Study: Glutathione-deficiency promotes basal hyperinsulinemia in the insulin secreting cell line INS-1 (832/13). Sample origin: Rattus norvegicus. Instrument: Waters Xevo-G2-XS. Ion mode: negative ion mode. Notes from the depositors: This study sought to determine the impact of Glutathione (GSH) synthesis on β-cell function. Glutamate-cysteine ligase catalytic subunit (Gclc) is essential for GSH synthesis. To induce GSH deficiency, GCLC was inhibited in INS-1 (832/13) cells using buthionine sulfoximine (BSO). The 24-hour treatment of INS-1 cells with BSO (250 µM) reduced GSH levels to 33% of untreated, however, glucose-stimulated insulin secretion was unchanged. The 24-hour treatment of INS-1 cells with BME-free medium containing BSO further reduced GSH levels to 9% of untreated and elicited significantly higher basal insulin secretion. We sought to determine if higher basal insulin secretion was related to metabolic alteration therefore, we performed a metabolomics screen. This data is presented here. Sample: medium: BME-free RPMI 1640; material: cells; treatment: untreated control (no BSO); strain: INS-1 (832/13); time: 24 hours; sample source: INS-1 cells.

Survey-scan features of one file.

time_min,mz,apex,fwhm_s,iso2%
0.45,340.542,1.1e5,2,-
0.45,328.701,1.1e5,2,-
0.46,326.194,5.3e6,2,-
0.46,325.370,3.1e6,2,10
0.46,659.345,3.9e5,2,11
0.46,312.178,5.7e6,2,-
0.46,311.349,3.4e6,2,-
0.46,313.171,2.8e6,2,-
0.46,312.345,1.3e6,2,-
0.46,183.013,9.3e5,2,4
0.46,311.577,6.8e5,2,-
0.46,312.507,3.1e5,1,-
0.46,645.329,3.0e5,2,11
0.46,197.030,2.0e5,2,4
0.46,313.504,2.0e5,2,-
0.47,311.177,7.4e6,3,-
0.47,297.161,7.0e6,2,-
0.47,298.159,3.5e6,2,-
0.47,299.153,1.3e6,2,-
0.47,631.313,1.7e5,2,13
0.47,337.185,1.3e5,3,-
0.47,298.473,1.2e5,2,-
0.47,325.190,5.6e6,4,-
0.47,297.328,1.4e6,2,-
0.47,298.324,4.6e5,2,-
0.47,297.554,3.5e5,1,-
0.48,323.170,4.8e5,2,-
0.48,915.603,1.1e5,2,13
0.48,283.139,2.1e5,2,-
0.48,217.019,9.3e4,2,-
0.49,309.154,3.5e5,3,-
0.49,485.072,1.3e5,2,11
0.49,251.097,9.6e5,2,3
0.49,203.004,3.9e5,2,4
0.49,295.139,2.8e5,2,-
0.50,333.230,9.5e4,1,-
0.50,655.423,3.9e5,1,6
0.50,273.127,2.9e5,2,-
0.51,329.050,3.0e6,2,7
0.51,388.157,1.1e6,2,-
0.51,309.043,1.2e5,1,-
0.52,343.175,1.7e5,3,-
0.52,221.156,1.1e5,2,-
0.52,374.248,3.4e6,2,2
0.52,223.029,1.9e5,2,-
0.52,82.953,1.6e5,4,-
0.52,158.062,1.5e5,2,-
0.52,420.251,9.5e4,2,-
0.54,285.272,1.5e5,2,-
0.54,417.266,2.0e5,3,-
0.55,283.266,5.1e6,2,-
0.55,256.237,2.1e6,3,-
0.55,301.217,1.1e5,1,-
0.55,389.235,4.0e5,2,6
0.55,227.201,1.8e5,2,-
0.55,132.995,1.6e5,3,-
0.56,341.179,1.6e5,2,-
0.56,195.140,6.5e5,1,-
0.56,239.128,5.4e5,1,-
0.57,327.165,1.3e5,2,4
0.58,199.044,1.8e6,2,3
0.58,299.259,4.9e5,2,-
0.58,183.012,9.3e4,2,-
0.58,121.029,3.1e5,2,-
0.58,301.217,1.0e5,2,-
0.60,207.011,7.4e5,1,3
0.60,171.137,7.0e5,2,-
0.60,226.098,1.7e5,1,-
0.61,185.026,8.2e5,2,3
0.61,365.343,2.5e5,1,-
0.61,444.315,2.4e5,2,-
0.61,357.279,1.3e5,2,-
0.61,446.329,1.3e5,2,-
0.61,355.265,3.0e5,1,-
0.61,418.298,1.1e5,2,6
0.61,337.310,9.5e4,2,-
0.62,309.280,3.2e5,2,-
0.62,331.263,2.8e5,1,-
0.62,307.264,1.4e5,2,-
0.62,357.151,1.4e5,2,3
0.62,395.244,1.2e5,2,5
0.62,305.247,5.7e5,1,-
0.62,329.248,4.8e5,1,-
0.63,284.267,2.2e6,3,-
0.63,327.232,1.7e6,2,-
0.63,283.432,7.4e5,2,-
0.63,390.268,2.6e5,3,5
0.63,283.580,2.0e5,2,-
0.63,587.500,1.4e5,2,-
0.63,284.577,1.1e5,2,-
0.63,283.266,5.8e6,3,-
0.63,281.250,5.2e6,3,-
0.63,279.235,4.0e6,3,-
0.63,303.232,2.5e6,2,-
0.63,585.486,1.3e5,2,-
0.63,279.540,9.4e4,2,-
0.64,388.252,1.7e5,3,-
0.64,267.234,1.3e5,3,-
0.65,269.249,2.9e5,3,1
0.65,561.485,1.4e5,2,6
0.65,557.455,1.2e5,2,-
0.65,137.023,1.2e5,2,-
0.65,559.468,9.6e4,3,-
0.66,256.237,3.5e6,3,1
0.66,277.216,7.9e5,3,-
0.66,253.217,2.1e6,3,-
0.66,255.392,1.6e6,2,-
0.66,256.391,6.3e5,2,-
0.66,255.601,4.0e5,2,-
0.66,256.529,1.1e5,1,-
0.67,255.238,6.7e6,3,-
0.67,533.456,6.5e5,2,3
0.67,323.222,1.2e5,2,-
0.67,241.216,6.0e5,2,-
0.67,362.238,3.2e5,2,4
0.68,200.013,3.1e5,2,4
0.68,251.201,1.7e5,2,-
0.68,505.425,1.1e5,1,-
0.69,227.201,3.3e6,2,-
0.69,225.187,2.7e5,2,-
0.69,213.186,1.3e5,2,-
0.69,865.803,1.2e5,1,-
0.69,865.508,3.7e6,2,-
0.69,841.509,3.6e6,2,-
0.69,843.518,3.0e6,2,-
0.69,867.521,1.7e6,2,27
0.69,845.535,1.1e6,2,22
0.69,839.492,9.3e4,2,-
0.70,795.522,7.4e6,2,-
0.70,793.504,5.3e6,2,-
0.70,817.508,5.1e6,2,-
0.70,791.490,4.5e6,2,-
0.70,797.533,3.4e6,2,12
0.70,767.489,1.9e6,2,-
0.70,199.171,7.9e5,1,-
0.70,819.810,7.5e5,2,9
0.70,815.489,4.6e5,2,-
0.70,805.508,4.5e5,2,31
0.70,765.474,3.6e5,2,-
0.70,789.476,3.0e5,1,-
0.70,795.805,2.7e5,1,-
0.70,781.505,2.2e5,2,-
0.70,783.518,2.1e5,2,-
0.70,793.791,1.8e5,1,-
0.70,807.522,1.7e5,3,-
0.70,791.773,1.7e5,1,-
0.70,817.795,1.6e5,2,-
0.70,820.180,1.4e5,2,-
0.70,773.819,1.2e5,2,-
0.70,769.786,1.2e5,2,-
0.71,819.524,1.1e7,2,-
0.71,745.507,5.5e6,2,-
0.71,771.520,5.1e6,2,-
0.71,773.535,4.1e6,2,7
0.71,769.504,3.2e6,2,-
0.71,743.486,2.5e6,1,-
0.71,776.505,9.6e5,1,25
0.71,717.472,6.7e5,2,-
0.71,741.474,6.2e5,2,-
0.71,759.521,3.1e5,2,10
0.71,745.781,2.4e5,1,-
0.71,757.502,1.9e5,2,-
0.71,771.801,1.7e5,2,-
0.71,731.488,1.4e5,2,25
0.71,715.458,1.3e5,2,-
0.71,185.154,1.1e5,2,-
0.71,804.529,1.1e5,2,-
0.71,743.764,9.9e4,1,-
0.71,171.137,6.0e5,1,-
0.71,297.243,3.3e5,3,-
0.71,269.212,1.2e5,2,-
0.72,157.122,1.2e6,1,-
0.72,250.112,1.0e6,1,-
0.72,719.487,3.7e5,2,-
0.72,299.259,3.5e5,1,-
0.72,571.279,2.1e5,1,-
0.72,583.317,1.9e5,1,22
0.72,234.064,1.5e5,2,-
0.72,391.225,1.1e5,1,-
0.72,295.227,9.8e4,2,-
0.72,143.107,6.0e6,2,-
0.72,747.518,2.3e6,2,-
0.72,557.301,2.1e6,1,6
0.72,293.176,1.6e6,1,-
0.72,475.321,1.0e6,1,6
0.72,236.104,8.7e5,2,2
0.72,503.351,5.4e5,1,7
0.72,501.337,5.1e5,1,-
0.72,353.050,4.3e5,1,-
0.72,529.269,3.3e5,1,8
0.72,523.322,2.5e5,1,-
0.72,271.229,2.1e5,2,-
0.72,555.281,1.5e5,2,-
0.72,473.302,1.5e5,1,-
0.72,220.146,1.4e5,2,-
0.72,309.204,1.3e5,2,-
0.73,248.079,7.9e5,1,-
0.73,924.674,6.5e5,1,-
0.73,950.689,6.2e5,1,49
0.73,221.153,4.6e5,2,-
